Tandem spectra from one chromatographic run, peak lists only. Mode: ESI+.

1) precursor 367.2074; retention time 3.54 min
367.2069 100
352.9426 33
349.8013 18
349.2097 28
326.9556 23
326.1643 19
307.1443 16
291.1764 20
276.1603 15
252.1296 16
251.1193 28
208.1035 17
177.0805 17
142.1039 18

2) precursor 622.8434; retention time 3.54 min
622.8481 63
620.9355 100
620.2810 67
618.0178 80
600.3536 84
583.5559 64
580.6220 74
576.6531 84
536.3062 74
493.2828 62
488.2632 79
317.1680 79
252.1201 62
233.0776 63

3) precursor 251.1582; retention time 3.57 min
249.1602 44
249.1176 85
247.7593 92
240.9676 100
237.2806 73
195.0977 94
191.9331 50
171.1222 83
165.9804 42
126.1199 81
99.0414 83

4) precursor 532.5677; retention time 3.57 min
532.5614 100
529.6580 65
526.9270 91
523.9434 58
522.2090 67
495.9148 64
471.5349 58
463.9377 77
433.1298 57
403.0965 77
368.2409 60
342.1387 56
329.6786 71
303.1430 67

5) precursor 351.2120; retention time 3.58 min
351.2144 100
349.1635 16
347.8833 25
346.8410 25
317.7829 21
285.9463 17
272.7116 15
252.2086 17
235.0782 17
221.0406 15
195.1031 19
175.0734 15
128.9858 23
123.9678 22

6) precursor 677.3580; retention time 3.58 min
677.3585 100
674.3047 26
674.1070 30
666.8662 32
666.3710 22
654.9447 25
596.7554 25
531.2484 23
480.2616 24
446.0695 26
276.1207 29
221.1442 24
182.0491 22
122.0671 24

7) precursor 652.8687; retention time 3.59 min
647.0585 86
645.3383 80
644.3669 100
612.8436 61
591.3224 59
590.5290 60
576.9114 69
456.3977 72
393.2131 62
384.7255 66
347.1969 56
337.9217 61
199.0931 59
116.9887 61

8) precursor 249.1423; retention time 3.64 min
230.0855 27
213.1759 95
205.0800 39
165.0970 53
164.0247 83
135.0501 73
127.1031 23
125.0939 67
87.9704 100
84.9283 38

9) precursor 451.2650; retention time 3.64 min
449.7387 51
449.2302 100
448.8991 70
443.1951 59
433.9837 57
429.1256 54
398.1888 46
371.1187 42
342.1867 47
339.2220 43
267.1726 46
205.0202 42
167.0849 55
147.1181 65

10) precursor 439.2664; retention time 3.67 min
437.2938 76
437.2380 100
436.2794 55
432.2149 69
429.3358 68
402.1461 53
396.6848 48
378.8614 62
359.9583 42
357.3613 52
308.9051 58
307.1795 45
189.1255 46
175.0841 54

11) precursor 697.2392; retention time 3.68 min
695.6017 88
694.3373 80
694.0121 85
675.4875 98
627.3101 100
617.8400 82
538.1932 80
520.5682 80
425.2379 79
411.0995 74
381.2318 77
359.1542 72
310.1060 75
177.1097 84

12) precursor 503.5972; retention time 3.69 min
503.6011 100
501.6106 51
498.4752 55
494.5770 46
487.1689 43
472.2221 53
466.9303 50
437.2379 42
418.0005 52
385.1122 42
269.8139 46
203.1094 46
153.0179 54
122.0693 55

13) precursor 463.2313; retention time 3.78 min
456.2538 49
434.7430 49
325.1844 43
307.1614 52
271.1629 41
269.1409 44
239.1208 48
212.1138 46
200.0832 41
173.0570 80
145.0582 100
132.0510 41
131.0509 42
129.1035 48

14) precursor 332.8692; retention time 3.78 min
331.2310 62
291.1939 72
265.0688 81
261.8369 71
250.1524 75
227.1365 64
211.1121 62
209.1617 72
207.0944 58
202.1029 67
190.1209 100
159.0668 69
128.0586 60
117.0298 54

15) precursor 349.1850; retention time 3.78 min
327.1577 64
326.1505 59
318.2092 100
317.1096 57
316.1251 73
314.1006 68
271.1662 77
258.1958 66
251.1544 64
239.0900 71
217.1171 62
211.1352 79
149.0557 75
131.0716 55

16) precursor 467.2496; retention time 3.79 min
465.4480 36
465.2448 100
465.2117 37
457.9173 40
446.1539 34
435.2657 31
422.4274 27
400.1212 30
379.1908 27
346.1262 29
327.2007 27
309.1757 32
241.1346 31
221.1384 29

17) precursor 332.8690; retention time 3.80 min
331.2127 100
324.2266 47
295.1501 46
261.2138 39
249.8375 50
233.0657 38
202.1060 43
190.1263 63
167.0718 40
145.0637 40
145.0469 59
142.0709 50
124.1186 37
121.0622 58

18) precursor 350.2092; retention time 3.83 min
350.2098 100
348.1766 75
328.2237 57
321.1766 55
313.1661 57
308.2372 67
277.9360 48
266.1421 72
254.0452 95
232.8984 72
203.1463 82
167.1053 67
145.0947 80
82.9479 72

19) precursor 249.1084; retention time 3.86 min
249.1100 100
247.1233 25
232.7529 19
217.1346 13
208.9372 10
207.1001 15
203.1323 11
198.9811 23
193.0765 12
187.0702 16
165.0894 15
163.0270 22
141.0976 12
135.0574 14

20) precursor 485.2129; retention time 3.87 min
485.2135 100
479.0852 37
467.7569 43
426.3021 53
403.4725 39
349.1656 47
333.6768 50
285.1798 44
283.1467 41
274.9878 45
266.8800 39
240.0634 38
153.0255 44
131.0878 43

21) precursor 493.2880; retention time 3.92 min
491.2571 66
457.2572 66
443.1865 71
442.1606 77
435.2282 89
375.2054 91
268.0939 79
235.1455 100
231.1614 87
226.9474 75
218.1004 71
191.0985 79
188.0404 75
87.0135 89

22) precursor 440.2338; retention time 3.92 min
438.1895 85
437.2451 100
425.2586 69
412.2222 67
400.2962 67
393.2317 87
382.2625 71
380.3620 85
379.1131 73
365.1721 73
319.9047 88
283.1703 75
231.1795 85
205.0457 79

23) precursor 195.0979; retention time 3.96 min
186.0535 94
179.1020 78
177.0914 28
172.0061 100
170.0124 72
152.1159 56
135.0502 82
123.9613 80
109.0991 88

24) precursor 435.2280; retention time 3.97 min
433.2528 100
433.2130 59
432.2411 61
414.1402 71
337.9184 71
319.0476 61
315.1420 62
309.1153 83
265.1174 58
245.1349 55
191.0602 55
183.1196 61
147.0843 73
99.0395 58

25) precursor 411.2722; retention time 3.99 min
409.2481 81
395.2709 71
377.2283 67
352.2104 62
331.2271 67
252.0761 73
239.1883 69
239.0283 62
194.1204 86
187.0782 100
155.1080 96
135.1125 71
124.9960 92
123.0521 83

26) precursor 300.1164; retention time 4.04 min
300.1202 100
285.2836 55
283.1797 45
280.1502 55
257.2401 61
256.3152 83
241.0663 41
217.1167 44
208.7615 59
202.1008 55
177.0937 53
170.1471 44
153.0647 33
136.0510 73

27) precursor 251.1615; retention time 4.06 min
251.1633 100
249.1499 17
249.1268 18
239.1173 28
237.0536 16
233.1506 22
229.0840 32
226.1324 18
213.0827 19
193.0873 27
169.9862 17
135.0592 20
123.0829 22
96.9921 18

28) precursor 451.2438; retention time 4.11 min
449.2532 72
430.1400 100
393.1723 72
337.9210 81
337.9067 89
335.1796 87
309.2513 83
284.1419 98
275.1591 77
264.1425 83
258.9892 79
247.0923 98
221.1116 75
179.1870 70

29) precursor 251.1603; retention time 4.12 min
251.1623 100
249.1459 9
233.1467 12
222.0983 12
212.1570 8
211.1263 8
209.1269 10
209.1068 7
208.1007 10
205.1882 11
176.9932 11
136.9672 7
124.0010 8
103.0465 11

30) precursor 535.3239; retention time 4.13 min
535.3224 88
533.2958 95
521.2951 79
477.2655 67
474.1574 75
402.3095 75
335.2015 88
309.1639 77
259.0885 74
243.0327 79
217.0376 65
207.1428 82
178.0831 79
125.0627 100

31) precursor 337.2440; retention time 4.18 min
337.2435 100
335.2124 19
335.1833 27
311.1723 25
297.0746 19
287.1794 24
282.2429 25
253.0216 19
251.1604 20
232.2368 19
223.8963 28
144.0585 23
128.8479 20
126.0499 25

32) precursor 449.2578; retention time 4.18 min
446.9358 100
431.2570 94
383.2085 86
366.9433 84
361.2242 80
328.9525 82
291.6964 84
261.1010 92
207.2116 96
169.0405 90
160.1150 84
137.1280 84
121.1009 80
97.0647 84

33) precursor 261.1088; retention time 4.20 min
261.1086 100
252.1137 7
221.1056 5
217.9885 7
196.8025 7
189.0979 7
179.0697 6
175.1523 8
162.0093 7
150.9274 7
148.1844 7
139.9484 6
117.9918 5
98.9047 6

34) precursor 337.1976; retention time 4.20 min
337.1961 100
335.1867 21
335.1284 21
319.1821 19
301.1276 16
299.2878 13
297.0951 16
296.7453 16
295.1531 14
241.0724 11
212.9171 19
209.1153 15
123.0807 12
109.1405 19

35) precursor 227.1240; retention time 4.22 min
227.1232 100
224.9457 10
223.0988 10
216.9231 9
210.1613 9
209.1843 9
209.1555 10
208.1665 8
206.9393 9
189.1252 9
188.8653 13
180.1767 12
138.1272 8
131.0919 9

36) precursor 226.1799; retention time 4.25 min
224.1673 45
210.0229 53
208.1752 59
207.1742 78
191.1754 100
185.0988 80
184.9662 47
180.1687 92
167.1001 48
163.9378 73
159.9613 53
142.0802 72
133.9858 61
124.1074 56

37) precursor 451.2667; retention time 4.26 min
451.2676 100
449.3161 28
449.2477 38
425.7509 26
394.2306 27
382.1960 22
337.9215 32
335.2013 26
266.1777 24
235.0934 25
230.0157 24
191.0681 22
180.1554 22
95.0458 22

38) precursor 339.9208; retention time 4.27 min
338.1960 48
338.0938 36
337.9201 100
337.1795 47
313.2543 41
310.1131 40
256.0924 65
247.2426 49
237.1028 46
236.1939 36
222.0627 35
199.0736 47
158.9637 44
93.9874 34

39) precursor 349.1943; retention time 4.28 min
349.1990 100
347.1826 19
289.7554 16
277.3011 3
263.1731 18
258.2436 23
230.9042 28
192.1151 22
169.1181 18
154.0143 8
153.1066 6
117.8947 22

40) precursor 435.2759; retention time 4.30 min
433.2425 69
419.2386 67
391.1074 66
376.0001 69
353.0476 100
335.1725 62
325.0800 70
314.9334 80
311.0882 70
280.7570 82
197.1435 69
187.0782 67
123.0433 85
97.1000 66

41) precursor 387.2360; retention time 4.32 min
387.2302 100
385.2844 42
371.1685 38
371.1303 39
357.1245 39
347.9951 43
327.0856 38
284.2529 40
279.1022 40
243.0577 48
240.1035 39
194.1038 39
150.0950 51
132.1013 42

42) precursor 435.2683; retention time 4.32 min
435.2662 67
433.2614 100
432.1945 38
420.2746 35
395.3582 34
322.6982 44
295.1844 38
262.8441 34
237.1581 33
227.1275 50
224.9043 39
195.0978 34
171.1249 46
147.0916 37

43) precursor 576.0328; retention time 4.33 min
574.3383 33
573.3228 42
527.1663 21
519.2437 28
502.2956 23
483.1888 28
477.1660 21
397.1291 23
375.1980 23
339.1121 24
332.1879 21
261.1096 100
249.1303 24
167.0686 24

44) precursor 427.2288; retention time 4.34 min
427.2271 100
425.2899 9
425.2607 16
385.0890 10
369.1849 9
298.8854 9
278.1852 11
260.1501 9
251.1826 9
233.9020 9
205.0486 10
146.1011 8
131.9754 9
129.1012 12

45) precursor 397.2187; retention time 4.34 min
397.2183 100
395.2331 18
395.1920 21
379.2450 26
361.1942 26
339.9265 19
337.9109 18
331.1837 19
310.1938 21
255.1696 20
245.1161 23
200.8918 24
153.0821 24
123.0389 26

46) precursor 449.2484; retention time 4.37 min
447.4156 71
447.2930 71
447.2354 91
443.1360 76
409.1285 76
339.9434 76
328.1371 71
311.8081 71
311.1056 89
293.2177 100
278.1517 67
263.1181 75
231.1431 85
117.0555 65

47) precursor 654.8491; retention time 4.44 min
652.3293 35
651.4350 40
614.2535 42
380.1639 38
340.2195 44
339.9193 65
339.1997 35
338.9279 58
337.9237 100
337.1867 44
337.0953 51
314.1425 33
255.2489 33
241.1066 46

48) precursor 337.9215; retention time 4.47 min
337.9216 99
336.3285 27
336.2044 100
336.1752 91
335.1880 49
308.8561 60
297.1537 45
271.0709 46
239.1205 43
236.0925 43
224.8355 48
189.0652 58
178.0911 33
153.0919 59

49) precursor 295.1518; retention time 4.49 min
293.1581 92
293.1438 100
259.1558 94
255.0964 94
239.1199 75
225.0056 90
207.1686 75
175.1130 83
170.1213 96
169.1207 94
112.0394 69
109.0928 83
107.0527 88
102.0448 92

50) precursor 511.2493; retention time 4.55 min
511.2566 100
508.3026 28
508.1601 32
497.2452 28
453.1552 32
429.1460 28
420.1478 29
394.1676 36
344.1110 32
333.2077 36
328.9417 28
279.1186 30
268.1852 29
143.1046 33

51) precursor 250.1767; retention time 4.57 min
250.1749 100
234.0904 10
233.1474 10
231.0673 9
208.0718 8
183.0331 11
159.8103 4
151.0717 9
149.0262 12
122.9018 4
119.0861 12
107.0114 10
92.9655 8

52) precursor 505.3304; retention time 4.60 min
505.3311 100
503.2938 13
503.2746 13
460.8517 15
451.2335 15
445.2756 14
443.2826 12
436.9278 13
433.4195 15
379.1710 13
354.2225 15
305.1837 15
286.1213 12
250.1677 15

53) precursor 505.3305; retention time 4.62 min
505.3332 100
503.2992 17
462.1559 14
429.2984 15
409.2815 14
380.1794 14
377.2745 14
330.2460 15
247.1267 15
234.0875 14
199.1044 15
196.2251 13
191.1067 14
146.1082 13

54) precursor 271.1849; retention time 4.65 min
271.1878 100
255.1570 54
253.0725 20
247.2208 28
233.1994 21
229.2169 30
229.0873 31
209.1185 30
191.1014 32
185.1505 29
169.1079 22
169.0510 19
135.1172 28
107.0837 28

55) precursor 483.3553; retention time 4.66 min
481.2788 68
415.2019 100
364.2228 73
352.1657 74
349.1841 60
313.1911 81
309.0592 63
259.0119 81
233.1691 66
228.8976 76
191.0821 64
161.0913 81
107.0487 58
99.0791 66

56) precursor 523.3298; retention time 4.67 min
521.3395 100
521.2921 91
520.6872 58
505.3471 82
501.2037 58
489.5800 66
480.4805 93
459.1537 78
457.2238 72
452.2327 57
373.1193 76
360.1777 61
236.9591 58
110.0367 67

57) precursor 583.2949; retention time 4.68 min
583.2927 49
581.3563 100
571.2377 53
525.2191 43
420.1565 38
365.1542 47
347.1382 46
341.2267 42
338.1162 40
319.1828 44
315.1422 43
308.1084 44
233.1479 39
151.0819 44

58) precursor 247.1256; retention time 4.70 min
245.1285 44
228.9787 82
203.9329 48
193.2423 66
190.1176 65
163.1209 100
157.0498 77
152.8900 85
135.0778 32
127.0425 79
95.0051 65

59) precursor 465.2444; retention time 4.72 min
465.2428 100
463.2838 27
463.2686 31
462.2925 27
462.2582 27
281.1303 24
277.9889 27
263.9548 28
245.1344 27
216.9172 23
203.0610 28
184.0793 22
121.0992 28
116.0648 23

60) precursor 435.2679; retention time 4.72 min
435.2723 100
433.7135 40
433.2541 65
402.2453 29
340.2009 29
338.1995 26
337.2010 38
262.9114 26
231.8273 32
209.1555 29
195.1058 30
191.1066 38
145.0970 32
136.0231 43

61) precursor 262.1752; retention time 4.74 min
251.1067 79
217.7683 52
215.0863 90
205.1340 46
203.0413 73
162.0119 100
154.1945 56

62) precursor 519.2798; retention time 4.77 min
517.2916 100
517.2556 46
512.2465 46
501.2743 53
498.4753 46
474.8425 45
461.2750 58
448.2750 55
425.8210 62
269.1344 62
240.8873 67
229.0751 51
227.1243 50
191.0985 45

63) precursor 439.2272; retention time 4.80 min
437.2610 44
436.2503 49
432.9807 100
417.1385 60
379.1868 69
377.1742 49
371.1301 55
365.2834 43
356.1696 67
233.1051 44
184.2227 55
157.9866 44
156.0936 73
82.0099 47

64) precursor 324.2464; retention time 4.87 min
324.2471 100
297.1470 26
289.1867 48
288.1756 41
285.2739 41
285.1697 32
271.1595 33
268.3027 24
253.1897 35
197.1492 40
137.0582 34
135.0539 53
129.0515 32
123.1184 42

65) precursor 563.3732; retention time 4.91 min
563.3751 100
426.2931 16
424.1959 17
416.2495 24
397.2316 16
373.1841 17
279.1915 16
272.2746 21
240.2357 16
237.0536 15
233.0745 15
231.1460 22
227.1271 16
119.0881 18

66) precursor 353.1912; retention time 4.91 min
353.1945 100
351.2043 36
336.2625 44
283.1004 39
267.2015 34
257.1570 37
228.0188 35
203.9725 51
197.0818 44
188.9829 33
169.8850 35
133.1003 39
107.0856 39
76.9761 37

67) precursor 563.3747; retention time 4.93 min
563.3724 100
561.3357 9
561.2961 9
546.3270 7
514.6908 7
500.2543 6
349.1838 6
281.9253 6
265.1398 6
207.1400 6
206.1072 6
195.1643 6
191.0792 7
145.0300 6

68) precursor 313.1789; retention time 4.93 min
313.1760 100
311.1232 27
298.2078 31
296.2555 27
279.1900 29
275.2021 28
275.1295 35
269.0985 24
243.1723 28
223.0603 26
217.9475 34
183.1356 28
159.9891 33
153.1238 31

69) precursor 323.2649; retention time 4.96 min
323.2657 100
320.1932 25
307.1727 24
303.0565 33
293.1328 25
282.2164 23
262.2130 82
261.1913 27
239.1268 30
187.2090 25
184.0932 26
174.0087 25
149.1359 24
124.0743 26

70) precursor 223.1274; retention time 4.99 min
223.1296 100
177.0489 7
168.7922 26
167.1054 29
163.1464 27
149.0192 33
127.0694 32
107.0424 27

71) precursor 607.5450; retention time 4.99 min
605.8161 22
604.3840 15
563.3491 17
526.2275 16
339.1376 16
325.2738 19
324.2706 27
323.2631 100
301.2850 25
269.2227 16
266.8896 17
243.0452 21
193.1317 18
180.0754 17

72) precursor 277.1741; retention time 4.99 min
277.1762 100
261.2395 36
259.9672 30
249.1647 33
220.9372 7
187.1109 21
133.0660 16

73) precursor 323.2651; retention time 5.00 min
323.2682 100
285.2771 11
280.2103 12
264.2300 13
263.2150 14
263.1183 14
262.2131 84
249.2150 13
243.1631 11
222.7811 13
216.7621 11
206.1272 12
152.1698 11
114.9377 11

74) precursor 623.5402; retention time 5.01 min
603.8654 47
400.1608 41
333.1642 51
324.2641 63
323.2650 100
308.2443 46
306.9911 58
285.1998 41
284.8974 49
228.1393 43
211.0164 41
190.9995 49
149.0969 41
105.0707 47

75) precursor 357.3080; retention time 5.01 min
355.3286 22
355.2949 23
338.2475 21
292.2066 26
288.9259 31
255.2504 18
254.2480 100
222.8821 20
191.9827 22
152.1723 22
140.1204 19
137.1071 21
117.0685 21
115.0380 18

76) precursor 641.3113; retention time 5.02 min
586.2712 33
581.6012 39
505.2346 45
410.8898 54
355.2086 43
345.1814 51
323.2668 72
318.2338 39
308.1989 40
306.1861 40
276.3325 100
259.0662 33
226.9534 33
197.0569 42

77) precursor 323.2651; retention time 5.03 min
323.2639 100
321.1959 28
309.2481 29
307.1935 25
303.1535 24
295.2014 32
264.2269 23
263.2346 22
263.2120 23
262.2153 67
261.1527 22
247.0206 25
176.8954 28
117.0685 23

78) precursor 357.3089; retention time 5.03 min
355.2463 33
355.1788 45
354.9800 42
342.1940 42
337.6732 43
332.0971 47
288.9396 40
287.1561 34
268.2016 53
255.2477 60
254.2484 100
247.0831 29
203.1379 37
184.0283 68

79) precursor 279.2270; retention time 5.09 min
277.1765 100
277.1425 93
257.1924 23
232.1762 29
219.0479 33
158.9637 30
153.0008 27
143.1023 9
109.0305 31

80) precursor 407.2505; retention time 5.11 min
407.2560 50
405.2329 59
389.2163 29
385.1981 33
365.1461 32
348.9979 30
348.1953 43
338.2631 100
321.1232 32
294.1284 42
237.1181 28
207.0712 34
162.0956 29
94.0550 33

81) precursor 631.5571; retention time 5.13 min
613.3317 45
594.6619 45
584.2681 57
477.2700 48
339.2878 42
338.2736 48
317.1766 42
316.2831 100
316.1849 42
294.2104 53
280.2671 47
230.1125 43
171.0988 44
109.1032 50

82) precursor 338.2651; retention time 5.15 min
338.2654 100
336.2739 5
336.2265 9
336.1717 5
334.2769 10
296.0261 9
285.1360 7
279.1354 7
275.1660 4
253.0662 6
206.9597 8
191.9773 7
179.0753 10
107.9794 6

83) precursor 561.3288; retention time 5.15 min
559.3599 48
559.3267 100
543.3264 40
525.3658 49
433.2874 43
373.2226 41
310.2744 46
287.2033 46
277.1382 40
267.1238 38
218.1005 48
194.2258 40
171.1040 46
113.0974 43

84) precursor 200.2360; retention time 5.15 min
200.2354 100
185.0882 41
156.9626 44
143.9965 42
116.9695 41
115.9793 35

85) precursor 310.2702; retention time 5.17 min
310.2695 100
308.1812 16
308.1288 16
293.1973 17
257.1859 16
228.1061 19
201.0977 17
200.2349 19
186.1048 15
183.1032 20
178.1282 15
171.1924 16
105.0523 14
99.0434 15

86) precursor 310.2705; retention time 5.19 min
310.2685 100
308.1570 16
308.1241 47
276.1936 17
272.8795 28
247.1613 14
240.1527 23
239.9184 13
235.0875 26
206.0330 27
145.0852 33
129.0582 21
123.0433 25

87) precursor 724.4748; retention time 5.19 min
686.3734 36
562.3339 37
495.2697 36
479.1982 37
469.2515 42
439.1846 35
438.1832 42
437.1954 100
414.8450 43
378.8188 38
355.1111 43
251.1668 46
218.9213 34
127.0762 36

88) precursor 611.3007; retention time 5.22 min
611.3054 100
609.3286 15
608.3055 12
545.3607 14
542.1260 14
515.2562 15
480.7205 14
337.1617 12
335.2203 12
317.0034 13
251.1608 12
211.0977 13
185.1317 11
125.0963 20

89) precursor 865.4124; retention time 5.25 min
601.2729 17
600.2659 36
599.2612 100
450.1568 6
394.2312 7
329.1153 6
327.1073 7
313.1525 7
313.1148 8
312.1276 8
311.1685 11
311.1251 61
278.8994 7
142.9379 23

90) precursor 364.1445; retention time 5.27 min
362.3105 45
341.1243 77
323.2272 58
305.1230 100
289.1796 48
271.2936 60
259.1654 43
239.9274 47
228.9003 64
223.1316 43
193.1205 43
125.0972 48
110.0699 43
104.9564 60

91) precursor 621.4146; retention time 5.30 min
621.4149 100
396.8352 11
387.2593 10
356.2783 11
352.2776 10
317.1800 9
311.2214 9
311.1318 12
297.9431 9
269.1336 9
263.8806 10
161.1290 9
155.0607 10
118.0957 10

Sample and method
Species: Homo sapiens
MS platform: maXis
Preparation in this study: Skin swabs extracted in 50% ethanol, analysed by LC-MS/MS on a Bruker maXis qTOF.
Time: day 2
Material: facial skin swab
Project: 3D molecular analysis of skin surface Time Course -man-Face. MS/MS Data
